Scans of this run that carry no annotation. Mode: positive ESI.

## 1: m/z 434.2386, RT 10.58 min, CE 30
79.401:100 131.860:99

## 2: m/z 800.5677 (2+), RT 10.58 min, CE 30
157.239:20 184.073:100 392.304:18 405.831:17 502.334:21 1188.316:16 1221.181:16 1273.287:18

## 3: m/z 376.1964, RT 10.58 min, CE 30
62.634:68 65.779:74 100.620:82 135.211:76 231.248:71 295.152:71 333.960:100

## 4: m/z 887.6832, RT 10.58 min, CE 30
184.073:100 300.014:10 301.012:6 302.012:7 452.509:5 502.330:13 503.333:5 645.606:5 661.382:5 770.574:9

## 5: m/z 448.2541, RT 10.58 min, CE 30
124.074:98 221.098:99 234.095:100

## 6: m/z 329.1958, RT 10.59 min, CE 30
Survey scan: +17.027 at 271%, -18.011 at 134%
55.407:99 70.919:96 96.714:100

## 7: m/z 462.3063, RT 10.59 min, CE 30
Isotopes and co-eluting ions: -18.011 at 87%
56.341:81 59.560:84 87.533:92 98.824:100 106.418:88 115.846:76 120.750:99 125.390:86 145.662:85 177.893:85

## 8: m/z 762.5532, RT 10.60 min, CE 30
86.096:22 90.084:8 146.982:28 184.073:100 236.739:8 306.696:8 490.331:9 578.565:25 702.560:9 703.560:22

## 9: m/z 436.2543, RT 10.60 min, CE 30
141.114:71 149.022:100 236.283:79 285.035:71

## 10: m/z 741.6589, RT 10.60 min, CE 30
184.052:5 184.073:100 185.077:33 186.078:24 600.508:13

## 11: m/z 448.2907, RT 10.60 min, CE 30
51.908:80 100.880:100 153.956:81 440.700:77

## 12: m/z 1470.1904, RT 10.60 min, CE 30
184.073:100 185.077:6

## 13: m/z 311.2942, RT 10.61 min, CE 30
71.014:88 89.762:100

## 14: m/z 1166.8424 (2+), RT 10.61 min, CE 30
184.073:100 385.244:6 404.864:8 609.488:24 722.715:7 733.486:14 735.133:8 770.568:18 792.555:32 793.551:14

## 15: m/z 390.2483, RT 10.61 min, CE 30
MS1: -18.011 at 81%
71.299:11 103.460:13 115.363:12 124.053:12 149.023:100 225.447:10

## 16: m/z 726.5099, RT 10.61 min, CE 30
89.327:100 223.570:81 231.432:91 551.890:92

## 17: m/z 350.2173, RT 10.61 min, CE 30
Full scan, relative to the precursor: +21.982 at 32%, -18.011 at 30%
51.977:83 66.948:87 132.851:96 256.208:100

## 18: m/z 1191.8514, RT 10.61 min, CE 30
146.981:15 184.073:100 1183.052:18

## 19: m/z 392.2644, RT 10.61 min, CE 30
57.070:14 99.045:10 109.886:9 149.023:100 150.026:43 167.033:14 178.997:8

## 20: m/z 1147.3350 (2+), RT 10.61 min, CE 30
184.073:100 581.177:13 609.486:19 792.550:25 921.859:13 1814.670:15

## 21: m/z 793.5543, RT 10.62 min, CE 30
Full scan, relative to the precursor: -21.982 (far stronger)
86.096:7 146.982:19 184.073:100 588.508:4 609.484:4 610.488:13 734.480:7 793.555:5

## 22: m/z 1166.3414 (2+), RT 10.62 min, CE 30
166.660:10 184.073:100 342.988:11 460.943:11 490.331:17 502.329:10 609.489:21 733.483:15 770.567:16 792.546:31

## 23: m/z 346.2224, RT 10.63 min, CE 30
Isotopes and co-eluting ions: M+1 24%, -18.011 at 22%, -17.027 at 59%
50.736:87 63.306:86 76.045:100 79.688:86 95.252:83 97.416:83 133.617:80

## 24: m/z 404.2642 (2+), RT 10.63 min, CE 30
120.675:48 319.197:100

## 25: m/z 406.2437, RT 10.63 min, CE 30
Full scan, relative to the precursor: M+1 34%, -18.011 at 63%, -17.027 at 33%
98.035:73 178.123:62 179.041:72 217.037:100

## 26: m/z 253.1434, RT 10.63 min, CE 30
52.082:92 72.559:92 92.580:98 106.220:100 211.264:80

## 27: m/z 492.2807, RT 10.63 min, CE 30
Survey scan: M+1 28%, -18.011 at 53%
75.335:92 94.091:89 279.413:92 359.091:81 474.215:100

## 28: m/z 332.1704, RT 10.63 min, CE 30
108.566:100 143.144:98 175.359:96 237.983:85

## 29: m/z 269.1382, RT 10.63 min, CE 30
78.287:85 88.169:78 97.869:84 151.335:77 254.303:100

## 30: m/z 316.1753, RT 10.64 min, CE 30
59.803:100

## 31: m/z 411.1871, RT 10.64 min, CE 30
57.370:87 61.646:100 72.122:78 112.714:79 142.132:79 170.747:79 197.597:80 258.431:81 377.837:86

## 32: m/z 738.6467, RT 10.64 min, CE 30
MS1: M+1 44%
184.073:100

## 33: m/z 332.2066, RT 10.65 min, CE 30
62.187:96 83.321:98 104.591:95 169.085:100 221.782:86 228.310:91

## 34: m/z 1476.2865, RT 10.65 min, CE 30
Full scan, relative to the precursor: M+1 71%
184.073:100 738.652:3

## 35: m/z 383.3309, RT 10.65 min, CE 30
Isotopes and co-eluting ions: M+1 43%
108.018:25 113.315:22 129.451:20 132.555:21 175.200:23 383.331:100

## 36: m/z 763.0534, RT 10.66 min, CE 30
86.096:29 146.982:28 184.073:100 207.153:12 381.069:11 578.566:27 579.572:53 615.706:11 703.562:44

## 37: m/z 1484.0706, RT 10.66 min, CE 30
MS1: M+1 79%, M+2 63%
184.073:100 244.268:3 271.239:4 376.346:3 601.785:3 770.568:11

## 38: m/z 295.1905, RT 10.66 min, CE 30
54.768:74 62.786:82 82.980:67 90.432:70 198.958:75 255.150:100

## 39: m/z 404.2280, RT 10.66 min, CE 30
59.157:55 60.918:54 88.112:100 93.080:54 203.296:49 236.662:55

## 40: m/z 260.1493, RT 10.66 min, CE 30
68.212:100 71.997:93 72.401:98 209.740:99

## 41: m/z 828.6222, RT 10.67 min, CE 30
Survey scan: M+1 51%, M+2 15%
184.073:100 770.569:7

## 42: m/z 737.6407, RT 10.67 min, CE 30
184.073:100

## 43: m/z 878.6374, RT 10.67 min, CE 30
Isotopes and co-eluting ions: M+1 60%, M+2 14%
184.073:100 627.188:3 820.595:9

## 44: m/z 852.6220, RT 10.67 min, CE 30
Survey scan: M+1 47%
138.130:5 184.073:100 502.334:6 625.524:11

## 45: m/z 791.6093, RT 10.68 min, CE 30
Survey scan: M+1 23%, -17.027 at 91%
86.096:24 146.982:100 184.073:44 185.077:7 465.236:3 587.502:33 609.485:98 650.521:6 733.476:43

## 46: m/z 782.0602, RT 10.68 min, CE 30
86.096:3 184.073:100

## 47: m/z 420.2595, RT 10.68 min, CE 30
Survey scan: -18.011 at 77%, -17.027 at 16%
60.640:98 101.626:94 117.796:89 144.853:81 148.372:100 163.908:84 297.486:93 357.211:88

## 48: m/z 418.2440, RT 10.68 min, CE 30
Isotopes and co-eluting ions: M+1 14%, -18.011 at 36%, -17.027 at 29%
70.507:91 88.112:98 154.547:78 186.482:85 192.299:98 367.599:100

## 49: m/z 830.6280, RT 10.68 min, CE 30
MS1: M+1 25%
143.994:14 146.969:16 146.982:100 184.073:86 234.984:14 626.526:22 648.502:86 696.580:14 703.472:14 772.501:28

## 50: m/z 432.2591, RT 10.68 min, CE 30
49.999:48 88.112:100 96.129:49 97.065:53 299.279:66

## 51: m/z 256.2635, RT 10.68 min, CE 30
77.434:17 77.810:19 109.613:15 111.044:27 125.368:18 154.236:15 256.263:100

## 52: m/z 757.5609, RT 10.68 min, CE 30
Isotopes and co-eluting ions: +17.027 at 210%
86.097:3 184.073:100 588.505:9

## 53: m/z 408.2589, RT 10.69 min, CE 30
72.021:96 85.602:76 89.060:100 143.699:76

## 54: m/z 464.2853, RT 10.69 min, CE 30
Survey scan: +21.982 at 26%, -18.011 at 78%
118.184:78 122.155:95 193.755:100 206.867:80 247.621:86 421.213:85

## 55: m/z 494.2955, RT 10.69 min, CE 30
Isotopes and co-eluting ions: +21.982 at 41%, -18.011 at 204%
124.113:96 178.992:92 235.807:100 284.297:90 296.214:100

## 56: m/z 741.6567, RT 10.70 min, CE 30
81.070:6 93.070:4 107.085:5 184.073:100 185.077:34 186.077:26 339.289:5 340.293:5 600.507:56 601.508:7

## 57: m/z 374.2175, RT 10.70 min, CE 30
88.112:100 106.652:63 153.046:67 299.266:68

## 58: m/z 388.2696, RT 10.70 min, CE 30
78.654:38 88.112:100 88.327:33 108.374:34 170.264:37 184.843:36

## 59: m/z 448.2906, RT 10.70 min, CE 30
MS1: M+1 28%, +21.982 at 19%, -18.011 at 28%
58.656:41 66.083:49 69.506:43 88.112:100 131.806:44 217.627:42 227.444:42 266.551:44

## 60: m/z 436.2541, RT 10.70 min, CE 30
72.935:32 149.024:100 238.972:35 314.336:36

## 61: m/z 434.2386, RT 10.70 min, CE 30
61.918:99 68.942:98 90.983:97 138.920:100 308.867:99

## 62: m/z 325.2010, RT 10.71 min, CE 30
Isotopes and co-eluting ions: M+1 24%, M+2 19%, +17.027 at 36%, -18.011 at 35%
98.022:84 123.080:89 159.008:88 187.919:100 224.935:84 267.102:89

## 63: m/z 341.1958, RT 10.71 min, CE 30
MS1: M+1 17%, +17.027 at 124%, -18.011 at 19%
53.025:90 105.062:80 199.140:90 302.695:100

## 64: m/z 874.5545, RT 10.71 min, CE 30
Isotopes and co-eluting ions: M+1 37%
184.075:50 609.492:100 733.489:79 792.550:90

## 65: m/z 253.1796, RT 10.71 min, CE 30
55.175:100 65.003:81 76.617:86 235.593:75 235.629:80

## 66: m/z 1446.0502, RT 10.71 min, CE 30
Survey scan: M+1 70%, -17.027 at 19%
184.073:100 225.040:7 732.556:8 994.398:6 1361.345:6

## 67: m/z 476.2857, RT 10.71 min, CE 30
51.096:100 57.460:89 326.209:90

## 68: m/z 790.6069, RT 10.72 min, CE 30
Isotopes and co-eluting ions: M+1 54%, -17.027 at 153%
86.096:4 166.066:4 184.073:100 194.178:3 250.876:3 446.428:3 574.969:3 604.533:4 649.519:6 757.298:3

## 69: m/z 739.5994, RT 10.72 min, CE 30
184.073:100 185.077:10 599.503:6

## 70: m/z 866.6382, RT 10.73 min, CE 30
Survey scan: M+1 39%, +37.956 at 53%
184.073:100 219.095:10 521.486:10 611.492:12 703.263:12 799.196:14

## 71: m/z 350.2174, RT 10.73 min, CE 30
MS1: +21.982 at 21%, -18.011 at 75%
53.960:84 59.050:100 64.962:85 83.901:83 92.904:81 124.033:82 135.937:98 200.148:91 220.942:84 268.875:82

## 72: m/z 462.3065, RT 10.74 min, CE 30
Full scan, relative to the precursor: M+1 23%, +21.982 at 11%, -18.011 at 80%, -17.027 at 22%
53.082:47 68.018:55 88.112:100 102.128:71 105.998:48 189.987:53 291.002:45

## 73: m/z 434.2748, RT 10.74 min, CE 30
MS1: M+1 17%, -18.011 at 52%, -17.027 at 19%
63.969:64 88.112:100 113.058:60 191.974:63

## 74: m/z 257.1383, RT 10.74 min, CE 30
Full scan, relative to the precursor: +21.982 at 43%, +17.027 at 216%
58.217:98 62.435:100 135.554:94 187.025:97

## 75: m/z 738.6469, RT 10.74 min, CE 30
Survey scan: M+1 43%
184.073:100

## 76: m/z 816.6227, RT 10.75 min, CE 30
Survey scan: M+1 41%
86.097:4 146.982:8 184.052:4 184.073:100 633.482:12 757.485:4 758.573:5

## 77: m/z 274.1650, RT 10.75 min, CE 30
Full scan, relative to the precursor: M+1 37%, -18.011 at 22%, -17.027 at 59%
81.912:52 113.059:96 153.200:66 193.123:100 239.128:68

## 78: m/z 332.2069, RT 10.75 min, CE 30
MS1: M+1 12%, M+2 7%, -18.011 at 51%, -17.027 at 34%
169.086:100 188.070:72 244.724:85 283.339:84

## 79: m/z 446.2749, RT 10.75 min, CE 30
59.060:53 88.112:100 101.141:47 256.857:60 380.392:49

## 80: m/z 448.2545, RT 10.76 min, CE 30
67.609:28 75.257:28 81.693:31 82.524:33 88.112:100 252.626:37 305.737:34 356.096:28

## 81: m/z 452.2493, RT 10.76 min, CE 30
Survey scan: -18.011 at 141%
89.060:100 114.928:71 141.851:77 162.079:74

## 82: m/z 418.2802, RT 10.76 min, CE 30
56.072:60 80.001:72 82.080:72 88.112:100

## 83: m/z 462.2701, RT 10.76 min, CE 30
50.993:93 73.987:91 152.888:84 301.833:100

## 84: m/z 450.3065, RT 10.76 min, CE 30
88.112:100 92.938:46 154.163:45 318.374:42 349.375:47

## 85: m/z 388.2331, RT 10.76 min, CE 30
52.880:33 57.326:34 68.478:34 71.714:32 88.112:100 122.607:36 381.491:40

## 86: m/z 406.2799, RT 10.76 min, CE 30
75.013:85 88.012:90 111.080:79 172.963:100

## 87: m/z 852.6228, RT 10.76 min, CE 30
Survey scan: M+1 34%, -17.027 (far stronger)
105.155:12 112.301:10 184.073:100 441.082:13 796.581:18

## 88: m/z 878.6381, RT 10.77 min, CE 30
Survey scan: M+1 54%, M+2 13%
104.024:4 184.073:100 307.679:4 820.588:6 834.848:4

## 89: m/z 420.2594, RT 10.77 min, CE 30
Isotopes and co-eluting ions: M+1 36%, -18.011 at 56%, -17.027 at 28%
55.810:89 80.677:82 115.076:87 145.683:100 191.911:84

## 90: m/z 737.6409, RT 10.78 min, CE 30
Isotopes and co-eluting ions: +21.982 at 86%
184.073:100

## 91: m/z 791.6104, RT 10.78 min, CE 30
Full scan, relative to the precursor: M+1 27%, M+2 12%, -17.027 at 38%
86.096:11 146.982:41 184.073:100 185.079:7 441.423:6 500.036:6 502.763:6 587.502:6 609.483:44 733.479:10

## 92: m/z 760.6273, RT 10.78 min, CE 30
86.096:3 184.073:100 185.077:25 186.078:10

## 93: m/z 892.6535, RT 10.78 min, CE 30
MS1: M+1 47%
119.085:7 184.073:100

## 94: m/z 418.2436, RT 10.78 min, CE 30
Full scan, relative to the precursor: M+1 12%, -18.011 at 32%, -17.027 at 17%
53.394:62 54.516:62 88.112:100 142.050:63 184.722:59 219.122:56

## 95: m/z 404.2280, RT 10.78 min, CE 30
88.112:100 105.093:54 109.917:54 111.080:49 190.875:47 229.190:52 276.284:54 302.348:47

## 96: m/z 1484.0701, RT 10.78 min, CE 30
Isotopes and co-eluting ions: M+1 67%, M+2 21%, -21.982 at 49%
152.868:7 155.973:8 184.073:100 355.347:7 547.491:8 601.500:9 782.572:11 985.019:9 1070.577:8 1439.191:10

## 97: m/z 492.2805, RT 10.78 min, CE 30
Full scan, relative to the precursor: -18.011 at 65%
59.249:100 121.415:88 154.080:89 333.507:84

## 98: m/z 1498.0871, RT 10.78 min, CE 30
184.073:100 758.573:10

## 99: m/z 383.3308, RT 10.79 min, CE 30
98.822:24 116.183:26 219.067:27 383.330:100

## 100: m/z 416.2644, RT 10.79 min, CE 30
60.078:43 60.925:44 88.112:100 114.876:54 151.974:48 165.975:41

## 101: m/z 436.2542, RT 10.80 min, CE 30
62.997:29 99.044:30 149.024:100 167.034:33 169.217:29

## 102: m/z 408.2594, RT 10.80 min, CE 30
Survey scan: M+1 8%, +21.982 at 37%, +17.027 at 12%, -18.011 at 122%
79.979:80 80.210:79 104.847:100

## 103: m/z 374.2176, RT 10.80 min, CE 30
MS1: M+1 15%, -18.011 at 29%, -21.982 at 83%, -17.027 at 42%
72.095:100 123.080:68 149.950:69 286.207:78

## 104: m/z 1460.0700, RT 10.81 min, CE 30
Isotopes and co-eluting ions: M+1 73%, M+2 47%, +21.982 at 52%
184.073:100 228.290:6 489.822:6 758.573:10

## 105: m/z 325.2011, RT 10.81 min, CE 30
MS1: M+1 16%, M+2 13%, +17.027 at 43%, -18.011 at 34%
75.494:89 77.324:69 80.776:72 82.600:70 92.328:87 119.604:70 123.450:70 205.496:79 250.528:78 272.019:100

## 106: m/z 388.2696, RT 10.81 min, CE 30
50.680:46 62.350:47 67.641:46 88.112:100 149.785:46 260.897:51 370.040:65

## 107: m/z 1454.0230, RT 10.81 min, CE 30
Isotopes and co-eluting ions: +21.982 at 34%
409.180:34 561.487:100 599.499:41 611.503:97 1387.951:38

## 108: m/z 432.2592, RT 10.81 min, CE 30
52.052:80 63.489:85 65.276:75 68.737:69 75.565:75 75.937:73 88.112:100 99.402:86 151.201:94 288.610:94

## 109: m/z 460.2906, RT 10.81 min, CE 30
51.920:62 67.915:62 114.914:64 145.969:59 159.065:100

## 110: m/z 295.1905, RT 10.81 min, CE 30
55.481:100 57.327:86 125.441:87 143.214:78

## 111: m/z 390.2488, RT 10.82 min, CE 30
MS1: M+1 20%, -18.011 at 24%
51.948:13 70.117:11 78.521:11 84.433:14 92.505:12 99.333:10 149.023:100 167.034:16

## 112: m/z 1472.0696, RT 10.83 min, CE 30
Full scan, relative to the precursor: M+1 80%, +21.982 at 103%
184.073:100 247.841:9 761.732:11 799.527:11

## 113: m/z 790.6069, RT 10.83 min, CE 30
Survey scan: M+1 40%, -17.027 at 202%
90.927:13 108.966:11 130.935:12 133.086:15 159.854:14 184.073:100 341.181:21

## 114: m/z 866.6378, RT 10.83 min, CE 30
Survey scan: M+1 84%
118.036:5 184.073:100 218.076:6 408.781:7 506.476:6 555.297:6 667.191:6 713.916:7

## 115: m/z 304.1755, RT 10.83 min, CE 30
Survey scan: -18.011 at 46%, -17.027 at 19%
51.604:83 54.759:80 58.084:91 89.367:98 96.723:100 128.489:98 211.900:93 248.963:96

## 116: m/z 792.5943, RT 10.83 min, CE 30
86.096:8 146.982:17 184.073:100 587.503:6 603.533:6 609.485:17 733.472:7

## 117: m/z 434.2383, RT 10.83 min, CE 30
56.671:91 113.060:96 206.213:100 295.742:78

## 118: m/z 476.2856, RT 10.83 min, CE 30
59.046:100 74.012:87 78.904:90 78.910:86 403.068:87

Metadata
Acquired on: Thermo Orbitrap ID-X Tribrid
Run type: pooled QC
Method: positive mode lipidomics, C18
Sample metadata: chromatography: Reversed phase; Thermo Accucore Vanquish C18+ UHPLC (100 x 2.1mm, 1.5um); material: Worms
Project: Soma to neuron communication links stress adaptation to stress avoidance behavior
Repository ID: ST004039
